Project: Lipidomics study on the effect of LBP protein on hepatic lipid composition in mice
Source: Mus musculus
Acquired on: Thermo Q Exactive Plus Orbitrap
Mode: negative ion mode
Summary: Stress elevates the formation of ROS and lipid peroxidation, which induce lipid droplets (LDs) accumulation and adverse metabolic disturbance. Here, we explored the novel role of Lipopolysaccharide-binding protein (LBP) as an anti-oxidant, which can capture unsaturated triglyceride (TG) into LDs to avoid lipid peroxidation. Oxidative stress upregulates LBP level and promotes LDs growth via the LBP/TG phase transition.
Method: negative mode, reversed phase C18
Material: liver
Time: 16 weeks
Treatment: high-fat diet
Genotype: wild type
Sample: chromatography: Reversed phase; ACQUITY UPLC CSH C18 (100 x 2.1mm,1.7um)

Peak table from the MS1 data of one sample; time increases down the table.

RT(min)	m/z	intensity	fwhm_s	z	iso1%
12.55	249.806	4.1e4	7	-	-
12.55	240.869	4.1e4	19	-	-
12.57	844.647	1.7e5	7	1	48
12.57	514.816	3.9e4	12	-	-
12.60	763.606	8.7e4	6	1	46
12.67	598.850	2.0e5	169	-	-
12.67	498.846	5.8e4	33	-	-
12.67	786.839	3.8e4	25	-	-
12.69	514.890	3.7e5	169	-	-
12.69	840.570	1.3e5	7	1	46
12.69	508.873	9.0e4	61	-	-
12.69	798.598	8.1e4	8	-	-
12.69	746.567	8.1e4	6	-	-
12.69	908.556	7.0e4	6	-	-
12.69	594.841	5.0e4	55	-	-
12.69	686.834	4.4e4	18	-	-
12.71	682.577	9.9e4	6	-	-
12.71	404.927	8.2e4	59	-	-
12.71	476.795	4.5e4	19	-	-
12.71	526.865	4.2e4	11	-	-
12.71	468.832	4.2e4	80	-	-
12.71	728.808	4.0e4	25	-	-
12.74	656.811	5.5e4	55	-	-
12.74	215.068	4.2e4	14	-	-
12.74	469.107	3.9e4	17	-	-
12.76	248.898	6.4e4	130	-	-
12.76	312.874	4.4e4	25	-	-
12.76	207.101	3.9e4	15	-	-
12.78	922.655	2.6e5	8	1	57
12.78	846.638	1.9e5	10	1	41
12.78	871.657	1.3e5	5	1	51
12.78	588.688	1.1e5	17	-	-
12.78	990.644	7.0e4	5	-	-
12.78	317.949	6.6e4	171	-	-
12.78	298.885	3.9e4	26	-	-
12.81	859.686	1.9e5	8	1	83
12.81	249.806	4.5e4	15	-	-
12.83	707.591	3.0e5	6	1	54
12.83	758.588	1.0e5	6	-	-
12.83	1189.761	5.1e4	30	-	-
12.83	712.834	4.0e4	57	-	-
12.83	808.528	4.0e4	7	-	-
12.83	395.906	3.9e4	188	-	-
12.85	964.627	2.5e5	7	1	47
12.85	845.639	2.3e5	10	-	-
12.85	203.058	1.2e5	281	-	-
12.85	886.611	9.8e4	6	-	-
12.85	456.858	9.7e4	168	-	-
12.85	430.925	8.8e4	171	-	-
12.85	336.939	6.7e4	208	-	-
12.85	1032.613	6.2e4	6	-	-
12.85	452.861	5.0e4	25	-	-
12.85	400.845	3.9e4	58	-	-
12.88	833.671	3.5e5	7	1	47
12.88	362.939	1.8e5	172	1	20
12.88	294.951	1.5e5	234	-	-
12.88	901.658	9.6e4	7	-	-
12.88	440.886	9.4e4	33	-	-
12.88	792.856	5.9e4	51	-	-
12.88	215.064	5.7e4	40	-	-
12.88	420.903	5.5e4	26	-	-
12.88	492.896	4.1e4	55	-	-
12.88	309.169	3.9e4	41	-	-
12.90	657.557	9.3e4	8	-	-
12.90	288.934	7.9e4	218	-	-
12.90	370.884	4.9e4	55	-	-
12.90	447.906	4.2e4	125	-	-
12.90	587.687	4.0e4	21	-	-
12.90	760.839	4.0e4	25	-	-
12.90	357.875	3.9e4	25	-	-
12.92	310.929	3.8e5	241	-	-
12.92	871.687	1.2e5	8	1	55
12.92	586.686	5.8e4	21	-	-
12.92	802.813	4.4e4	39	-	-
12.92	582.806	4.4e4	23	-	-
12.92	526.865	3.8e4	8	-	-
12.94	424.909	4.3e4	59	-	-
12.97	1004.721	9.2e4	7	-	-
12.99	877.697	3.2e5	7	1	51
12.99	945.685	8.2e4	7	-	-
12.99	272.833	4.9e4	50	-	-
12.99	403.262	4.2e4	26	-	-
13.01	835.643	2.8e5	7	1	46
13.01	1117.618	2.4e5	7	1	58
13.01	903.630	2.3e5	7	1	52
13.01	971.617	1.8e5	7	1	43
13.01	1185.604	1.4e5	8	1	56
13.01	975.630	1.3e5	7	1	46
13.01	1043.616	1.3e5	7	1	37
13.01	991.601	1.1e5	8	1	55
13.01	1111.602	9.0e4	7	-	-
13.01	1059.588	8.6e4	7	-	-
13.01	768.479	8.1e4	6	-	-
13.01	1107.590	8.0e4	7	-	-
13.01	211.418	7.9e4	7	-	-
13.01	862.659	7.9e4	7	-	-
13.01	927.577	7.2e4	7	-	-
13.01	930.644	6.4e4	7	-	-
13.01	316.034	6.1e4	30	-	-
13.01	1128.578	5.6e4	6	-	-
13.01	1179.588	5.6e4	8	-	-
13.01	393.891	5.3e4	115	-	-
13.01	997.620	5.2e4	6	-	-
13.01	929.632	5.1e4	7	-	-
13.01	1175.577	4.8e4	6	-	-
13.04	1253.593	8.9e4	7	-	-
13.04	1039.603	8.4e4	8	1	60
13.04	1195.561	5.8e4	6	-	-
13.04	998.629	5.5e4	6	-	-
13.06	214.953	4.8e4	19	-	-
13.06	604.805	3.9e4	11	-	-
13.10	858.665	9.7e4	5	1	48
13.10	644.847	6.4e4	58	-	-
13.12	586.685	9.0e4	19	-	-
13.12	526.850	4.1e4	14	-	-
13.15	588.688	1.5e5	23	-	-
13.15	640.585	5.4e4	6	-	-
13.17	722.492	1.2e5	7	1	43
13.19	719.492	1.1e5	11	1	46
13.19	556.878	9.2e4	59	-	-
13.19	587.687	6.3e4	22	-	-
13.19	827.386	4.3e4	22	1	70
13.19	587.236	4.0e4	19	-	-
13.22	710.627	2.3e5	7	1	42
13.22	700.598	1.5e5	7	1	62
13.22	308.914	1.2e5	30	-	-
13.22	727.617	5.8e4	7	-	-
13.22	686.833	4.6e4	26	-	-
13.22	526.865	4.0e4	25	-	-
13.24	668.572	3.3e5	7	-	-
13.24	695.591	1.5e5	6	-	-
13.26	684.611	3.0e5	7	1	50
13.26	674.582	1.8e5	7	1	52
13.26	618.847	4.8e4	55	-	-
13.26	537.897	4.8e4	52	-	-
13.26	379.919	4.2e4	57	-	-
13.29	582.878	2.4e5	171	-	-
13.29	624.865	8.3e4	58	-	-
13.29	580.863	7.0e4	55	-	-
13.29	786.839	4.3e4	23	-	-
13.31	669.576	2.2e5	10	1	47
13.31	790.518	6.9e4	7	-	-
13.31	728.808	4.7e4	26	-	-
13.31	760.839	4.0e4	25	-	-
13.33	352.910	4.0e4	23	-	-
13.35	458.877	6.2e4	128	-	-
13.35	550.860	4.3e4	55	-	-
13.35	238.868	4.0e4	45	-	-
13.38	924.575	3.4e5	7	1	47
13.38	832.639	3.2e5	7	1	57
13.38	764.501	2.2e5	6	1	48
13.38	874.695	2.0e5	7	1	50
13.38	910.656	1.8e5	7	1	54
13.38	682.596	1.4e5	6	1	34
13.38	864.665	9.2e4	6	-	-
13.38	978.643	5.8e4	6	-	-
13.38	724.800	5.5e4	23	-	-
13.38	265.949	4.7e4	58	-	-
13.40	847.686	8.8e4	8	1	60
13.42	502.847	4.2e4	21	-	-
13.42	574.847	3.9e4	50	-	-
13.45	678.600	2.9e5	7	-	-
13.45	668.572	1.5e5	7	-	-
13.45	695.591	6.5e4	6	-	-
13.45	660.821	6.0e4	58	-	-
13.45	568.836	4.8e4	59	-	-
13.47	1018.737	2.0e5	7	1	65
13.49	726.555	1.6e5	7	1	59
13.52	491.356	7.1e4	14	-	-
13.52	805.619	5.6e4	18	1	54
13.52	363.874	5.3e4	19	-	-
13.52	214.992	5.3e4	74	-	-
13.52	299.958	5.1e4	18	-	-
13.52	1335.595	5.1e4	7	-	-
13.52	309.169	4.6e4	17	-	-
13.52	236.104	4.5e4	28	-	-
13.52	1109.639	4.2e4	6	-	-
13.54	849.657	3.6e5	8	1	51
13.54	1131.634	3.2e5	8	1	56
13.54	917.645	2.9e5	8	1	58
13.54	985.631	2.1e5	8	1	67
13.54	1199.621	1.9e5	8	1	55
13.54	1057.631	1.8e5	6	1	39
13.54	1053.621	1.7e5	7	1	45
13.54	989.643	1.5e5	8	1	61
13.54	799.660	1.5e5	8	1	43
13.54	1005.615	1.4e5	7	1	41
13.54	1073.602	1.3e5	6	1	53
13.54	944.658	1.2e5	6	-	-
13.54	941.592	1.2e5	7	1	58
13.54	214.921	1.1e5	7	-	-
13.54	1121.606	1.0e5	8	-	-
13.54	876.677	1.0e5	7	1	56
13.54	1012.644	9.8e4	7	-	-
13.54	1267.607	9.6e4	7	1	60
13.54	1009.580	9.1e4	6	-	-
13.54	1209.576	8.9e4	8	-	-
13.54	1141.590	8.8e4	7	1	62
13.54	1011.635	8.3e4	6	-	-
13.54	1125.617	8.1e4	10	1	98
13.54	943.647	8.0e4	6	-	-
13.54	1193.602	7.5e4	7	1	78
13.54	973.665	7.0e4	6	-	-
13.54	215.172	6.1e4	6	-	-
13.54	214.950	6.1e4	39	-	-
13.54	1123.605	5.5e4	6	-	-
13.54	1001.615	5.5e4	10	-	-
13.54	1004.610	5.4e4	7	-	-
13.54	1072.598	5.3e4	6	-	-
13.54	214.928	4.8e4	7	-	-
13.54	1261.587	4.0e4	6	1	102
13.54	522.192	3.9e4	10	-	-
13.56	226.964	1.4e5	274	-	-
13.56	402.882	1.2e5	240	-	-
13.56	344.133	8.4e4	7	-	-
13.56	257.101	5.3e4	157	-	-
13.56	230.047	5.3e4	10	-	-
13.56	1079.623	4.8e4	6	-	-
13.56	1257.577	4.3e4	6	-	-
13.56	493.239	4.2e4	11	-	-
13.56	273.133	4.0e4	22	-	-
13.59	301.542	9.6e4	6	-	-
13.59	289.883	6.4e4	19	-	-
13.59	410.862	5.3e4	81	-	-
13.59	513.340	4.7e4	46	-	-
13.59	253.179	4.0e4	15	-	-
13.59	350.123	3.9e4	76	-	-
13.61	872.679	1.6e5	6	-	-
13.61	862.650	4.3e4	7	-	-
13.61	262.805	3.9e4	72	-	-
13.63	395.891	6.8e4	232	-	-
13.63	540.818	4.4e4	112	-	-
13.63	475.884	4.2e4	44	-	-
13.70	704.811	4.4e4	13	-	-
13.73	472.831	4.6e4	179	-	-
13.73	352.910	4.5e4	21	-	-
13.73	316.885	4.4e4	121	-	-
13.73	312.874	4.3e4	70	-	-
13.73	672.792	3.9e4	11	-	-
13.73	562.821	3.9e4	102	-	-
13.75	306.917	3.1e5	172	-	-
13.75	530.862	2.3e5	172	-	-
13.75	384.860	1.8e5	172	-	-
13.75	376.901	1.1e5	72	-	-
13.75	576.860	1.0e5	65	-	-
13.75	332.920	9.1e4	80	-	-
13.75	498.912	7.4e4	99	-	-
13.75	526.865	5.3e4	41	-	-
13.75	380.861	4.9e4	18	-	-
13.75	740.843	4.8e4	132	-	-
13.75	454.844	4.6e4	70	-	-
13.75	786.839	4.6e4	96	-	-
13.75	594.849	4.5e4	10	-	-
13.75	515.893	4.3e4	15	-	-
13.75	772.798	4.0e4	18	-	-
13.75	299.221	4.0e4	55	-	-
13.77	760.603	3.0e5	6	1	42
13.77	705.593	2.4e5	7	-	-
13.77	650.864	1.4e5	83	-	-
13.77	724.868	1.2e5	106	-	-
13.77	728.535	9.5e4	6	-	-
13.77	592.833	7.7e4	72	-	-
13.77	792.856	7.1e4	81	-	-
13.77	644.847	6.3e4	43	-	-
13.77	566.833	6.2e4	107	-	-
13.77	712.834	5.0e4	41	-	-
13.77	292.043	4.5e4	33	-	-
13.77	760.838	4.5e4	72	-	-
13.77	492.614	4.4e4	22	-	-
13.77	605.885	4.4e4	14	-	-
13.80	780.533	2.6e5	7	1	35
13.80	698.626	1.7e5	7	1	40
13.80	688.598	1.1e5	7	-	-
13.80	624.865	9.3e4	104	-	-
13.80	314.930	5.4e4	103	-	-
13.80	808.829	4.5e4	10	-	-
13.82	254.915	1.8e5	165	-	-
13.82	400.907	1.0e5	107	-	-
13.82	390.890	8.5e4	83	-	-
13.82	453.923	8.2e4	48	-	-
13.82	334.895	5.8e4	39	-	-
13.82	265.949	4.9e4	107	-	-
13.82	392.853	4.6e4	169	-	-
13.82	538.857	4.3e4	28	-	-
13.82	682.819	4.3e4	41	-	-
13.82	392.835	4.0e4	113	-	-
13.82	356.920	3.8e4	23	-	-
13.84	679.578	2.9e5	7	1	41
13.84	374.904	2.8e5	110	-	-
13.84	700.521	1.2e5	7	-	-
13.84	765.518	9.2e4	5	-	-
13.84	488.890	7.1e4	44	-	-
13.84	458.863	4.4e4	104	-	-
13.84	638.823	4.0e4	8	-	-
13.84	249.148	3.8e4	69	-	-
13.86	873.704	2.6e5	5	1	49
13.86	536.881	1.3e5	107	-	-
13.86	620.595	1.2e5	5	-	-
13.86	634.887	5.7e4	83	-	-
13.86	728.808	4.7e4	52	-	-
13.86	203.091	4.3e4	44	-	-
13.86	331.174	4.1e4	7	-	-
13.86	256.861	4.0e4	160	-	-
13.86	281.210	3.9e4	32	-	-
13.88	924.671	3.4e5	7	1	59
13.88	301.545	7.4e4	16	-	-
13.88	384.872	6.1e4	26	-	-
13.88	244.886	4.8e4	168	-	-
13.88	215.067	4.8e4	59	-	-
13.88	494.834	4.1e4	92	-	-
13.88	676.794	3.9e4	21	-	-
13.88	400.845	3.9e4	98	-	-
13.88	430.859	3.9e4	62	-	-
13.91	778.517	1.1e5	6	-	-
13.91	566.900	7.0e4	84	-	-
13.91	660.821	6.4e4	55	-	-
13.93	861.702	1.2e5	8	1	75
13.93	810.544	5.3e4	6	-	-
13.95	693.619	2.1e5	7	-	-
13.95	709.606	1.0e5	7	1	51
13.98	550.859	5.1e4	79	-	-
13.98	670.578	4.3e4	6	-	-
14.00	666.837	1.2e5	107	-	-
14.02	436.875	1.4e5	171	-	-
14.02	571.866	7.5e4	139	-	-
14.02	521.910	6.2e4	108	-	-
14.02	941.690	5.7e4	18	-	-
14.02	802.813	5.2e4	39	-	-
14.02	470.869	4.6e4	117	-	-
14.05	462.875	2.8e5	173	-	-
14.05	873.703	2.0e5	8	1	60
14.05	708.824	7.1e4	98	-	-
14.05	215.024	6.3e4	94	-	-
14.05	686.833	5.7e4	69	-	-
14.05	582.805	3.9e4	87	-	-
14.07	572.849	1.0e5	162	-	-
14.07	692.851	7.2e4	157	-	-
14.07	672.856	6.8e4	87	-	-
14.07	805.619	4.1e4	26	-	-
14.07	394.850	4.0e4	85	-	-
14.07	639.853	3.8e4	43	-	-
14.09	214.992	4.6e4	18	-	-
14.12	468.894	1.6e5	172	-	-
14.12	634.821	5.6e4	161	-	-
14.12	782.827	5.2e4	103	-	-
14.14	776.539	3.1e5	7	1	43
14.14	656.881	1.9e5	108	-	-
14.14	694.632	1.5e5	7	1	58
14.14	604.868	1.1e5	107	-	-
14.14	648.850	4.8e4	99	-	-
14.14	792.788	4.3e4	74	-	-
14.16	527.868	3.9e4	65	-	-
14.18	680.616	2.1e5	6	-	-
14.18	670.588	1.3e5	6	-	-
14.18	685.607	8.1e4	7	-	-
14.18	214.951	5.3e4	50	-	-
14.18	460.822	4.1e4	148	-	-
14.18	229.179	3.9e4	26	-	-
14.21	668.616	2.8e5	7	1	48
14.21	658.588	1.2e5	7	1	56
14.21	514.817	4.2e4	117	-	-
14.21	459.881	4.0e4	62	-	-
14.23	510.878	2.5e5	108	-	-
14.23	504.862	1.3e5	108	-	-
14.23	368.887	1.3e5	172	-	-
14.23	392.893	5.2e4	163	-	-
14.27	788.538	1.7e5	7	-	-
14.27	587.687	1.3e5	10	-	-
14.27	249.806	6.9e4	36	-	-
14.27	827.386	6.3e4	75	-	-
14.27	494.615	6.2e4	22	-	-
14.27	820.564	4.8e4	7	-	-
14.27	492.614	4.0e4	15	-	-
14.30	712.642	2.2e5	7	1	54
14.30	702.613	1.4e5	7	-	-
14.30	452.846	1.0e5	113	-	-
14.30	729.632	8.7e4	6	-	-
14.30	468.832	3.8e4	29	-	-
14.32	588.821	8.9e4	108	-	-
14.32	724.799	5.7e4	66	-	-
14.32	301.543	3.8e4	17	-	-
14.32	716.837	3.8e4	47	-	-
14.34	442.891	3.0e5	108	-	-
14.34	718.852	9.6e4	73	-	-
14.34	580.863	8.1e4	91	-	-
14.34	748.603	8.1e4	6	-	-
14.34	594.841	7.1e4	65	-	-
14.34	454.924	3.9e4	52	-	-
14.37	240.927	9.4e4	108	-	-
14.37	702.808	5.7e4	59	-	-
14.37	388.823	4.0e4	30	-	-
14.39	792.534	1.7e5	7	1	41
14.39	710.627	9.3e4	5	-	-
14.41	370.884	5.0e4	133	-	-
14.44	662.831	5.4e4	94	-	-
14.44	526.865	4.2e4	15	-	-
14.46	322.902	1.2e5	95	-	-
14.48	698.796	4.0e4	37	-	-
14.53	887.718	5.8e4	10	-	-
14.53	618.847	4.7e4	84	-	-
